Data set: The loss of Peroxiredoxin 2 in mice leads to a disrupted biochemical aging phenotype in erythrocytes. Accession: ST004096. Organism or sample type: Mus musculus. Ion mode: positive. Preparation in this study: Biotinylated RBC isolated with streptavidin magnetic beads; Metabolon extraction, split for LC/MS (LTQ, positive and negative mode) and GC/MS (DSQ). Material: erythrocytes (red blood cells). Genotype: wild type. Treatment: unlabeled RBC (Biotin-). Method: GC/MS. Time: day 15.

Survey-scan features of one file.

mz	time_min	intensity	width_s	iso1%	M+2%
221.1	8.29	1.8e5	1	24	27
263.3	8.30	1.5e5	1	21	-
170.2	8.32	6.1e4	2	-	-
69.0	8.32	9.5e4	2	-	-
59.1	8.33	6.4e4	3	-	-
69.2	8.36	9.8e4	2	-	-
208.8	8.39	6.5e4	2	-	-
100.1	8.39	8.1e4	2	-	-
143.1	8.39	7.9e4	1	-	-
314.2	8.39	7.4e4	1	33	-
116.2	8.39	6.2e4	1	-	-
113.9	8.39	6.0e4	1	-	-
115.1	8.39	2.4e5	1	-	-
74.1	8.39	8.6e4	3	-	-
171.2	8.39	7.4e4	1	16	-
329.1	8.39	7.3e4	1	-	-
96.1	8.39	6.9e4	1	-	-
206.4	8.40	1.1e5	1	-	-
72.2	8.40	8.9e4	5	-	-
86.2	8.41	6.0e4	2	-	-
146.5	8.42	1.3e5	2	-	-
96.0	8.42	6.9e4	2	-	-
86.0	8.42	6.9e4	2	-	-
299.1	8.42	6.0e4	2	-	-
58.1	8.43	6.5e4	1	-	-
221.1	8.45	8.4e4	3	-	-
209.1	8.45	9.0e4	5	-	-
148.1	8.46	8.7e4	5	-	-
283.1	8.47	6.3e4	2	-	-
191.0	8.47	7.8e4	3	-	-
260.3	8.48	1.9e5	1	19	9
191.0	8.51	9.2e4	4	-	-
148.4	8.52	6.8e4	4	-	-
206.2	8.52	6.8e4	3	-	-
72.3	8.53	7.9e4	4	-	-
299.0	8.53	1.1e5	1	-	-
146.2	8.53	9.4e4	4	-	-
77.0	8.53	1.4e5	2	-	-
133.0	8.54	7.5e4	2	-	-
59.2	8.55	6.8e4	1	-	-
